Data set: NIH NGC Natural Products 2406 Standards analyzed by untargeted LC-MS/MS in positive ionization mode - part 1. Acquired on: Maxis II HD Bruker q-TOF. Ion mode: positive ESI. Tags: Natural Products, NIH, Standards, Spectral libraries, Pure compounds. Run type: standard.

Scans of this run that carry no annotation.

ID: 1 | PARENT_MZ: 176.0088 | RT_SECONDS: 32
             m/z    abundance [%]
          95.009            100.0
         104.015             59.0
         125.012             34.8
          86.002             25.2
         116.005             23.9
         146.008             20.1
          96.002             14.6
          76.997             10.1
          86.992              8.7
          94.977              6.3
         126.012              4.2
          94.961              4.1
//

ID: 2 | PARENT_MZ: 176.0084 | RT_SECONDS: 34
             m/z    abundance [%]
          95.009            100.0
         104.014             49.0
          86.004             32.5
         116.006             24.6
         146.007             14.1
         125.010             11.9
          86.993             10.7
          99.004             10.2
         107.000              5.5
          95.038              4.8
          79.021              4.4
         134.022              4.2
//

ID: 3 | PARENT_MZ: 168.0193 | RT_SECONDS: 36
             m/z    abundance [%]
         108.016            100.0
         109.006             59.4
         100.002             42.7
         120.980             28.9
         101.006             23.5
         138.991             21.5
         101.997             19.5
         138.016             14.0
          73.973             13.8
         155.026             12.8
          92.993             12.3
         110.004             10.4
          91.985             10.2
         117.019              9.4
         139.993              9.0
          78.011              7.9
         112.005              7.5
         131.004              7.0
//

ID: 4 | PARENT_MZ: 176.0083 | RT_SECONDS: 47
             m/z    abundance [%]
          95.008            100.0
         104.014             56.0
          86.002             31.6
         116.005             19.7
         125.010             12.7
         146.006              8.6
         106.999              8.3
          87.000              6.7
          96.000              6.0
          76.995              5.1
          77.991              4.7
//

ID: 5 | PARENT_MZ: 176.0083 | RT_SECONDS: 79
             m/z    abundance [%]
          95.009            100.0
         104.013             76.0
          86.003             22.1
         125.010             15.7
          96.010             14.7
         107.987             11.4
          76.997              7.8
          86.997              6.7
         118.000              5.5
         113.017              5.5
          85.984              5.0
          99.012              4.9
         138.993              4.8
          89.011              4.2
          94.971              4.0
//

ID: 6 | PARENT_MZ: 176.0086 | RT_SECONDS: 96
             m/z    abundance [%]
          95.009            100.0
         104.015             60.2
          86.004             33.3
         116.004             28.1
         125.010             25.0
          95.994             11.7
         146.008              9.4
          96.011              8.8
          87.993              8.4
         147.008              7.8
         107.000              5.7
         126.012              5.3
         118.994              5.2
          86.994              5.2
         155.010              4.7
          96.994              4.2
         116.991              4.0
//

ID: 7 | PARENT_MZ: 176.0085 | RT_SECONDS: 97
             m/z    abundance [%]
          95.008            100.0
         104.013             73.1
         116.005             22.7
          86.993             20.4
          86.004             19.1
          95.998             14.1
         125.012              9.2
         107.005              5.2
         107.998              4.8
//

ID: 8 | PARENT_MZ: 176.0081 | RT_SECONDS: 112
             m/z    abundance [%]
          95.008            100.0
         104.015             53.0
          86.004             36.5
         116.005             22.3
          96.002              9.1
         125.010              8.0
         146.008              7.6
//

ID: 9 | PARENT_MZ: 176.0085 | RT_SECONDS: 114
             m/z    abundance [%]
          95.010            100.0
         104.014             97.7
         116.007             28.6
          86.004             24.5
         125.011             23.2
          96.000             23.1
         146.006             15.9
          79.022              9.5
          97.003              9.0
          86.994              7.8
          77.000              6.9
         107.001              6.0
         120.962              5.7
          97.995              4.2
         118.994              4.0
//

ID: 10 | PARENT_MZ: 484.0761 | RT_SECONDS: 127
             m/z    abundance [%]
         303.049            100.0
         395.028             66.4
         377.030             23.9
         397.022             22.4
         304.050             20.4
         209.116             19.0
         404.057             18.3
         145.053             17.9
         445.117             16.9
         361.042             16.1
         453.006             14.2
         105.070             14.0
         325.025             14.0
         195.027             13.5
         282.070             13.2
         394.994             11.7
          74.059             10.9
         153.093             10.9
//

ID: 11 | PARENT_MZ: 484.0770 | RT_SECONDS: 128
             m/z    abundance [%]
         395.028            100.0
         303.047             61.4
         377.015             42.7
         359.006             19.4
          85.029             17.2
         304.073             15.3
         340.980             15.0
          73.025             13.2
         302.043             12.9
         185.052             12.3
         181.098             12.1
         374.999             10.7
         260.090             10.2
         261.028              9.8
         295.099              9.3
         265.076              9.1
         153.939              8.9
         252.025              8.8
//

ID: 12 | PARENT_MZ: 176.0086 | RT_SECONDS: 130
             m/z    abundance [%]
          95.009            100.0
          86.003             67.1
         104.013             63.5
         116.006             26.2
         125.011             23.0
          86.995              9.9
         116.998              8.7
         106.998              8.1
         105.015              7.7
          77.991              7.2
          94.970              6.8
          92.005              5.4
         156.984              5.1
         138.972              4.6
         137.020              4.6
         146.005              4.6
         120.962              4.4
         118.992              4.2
//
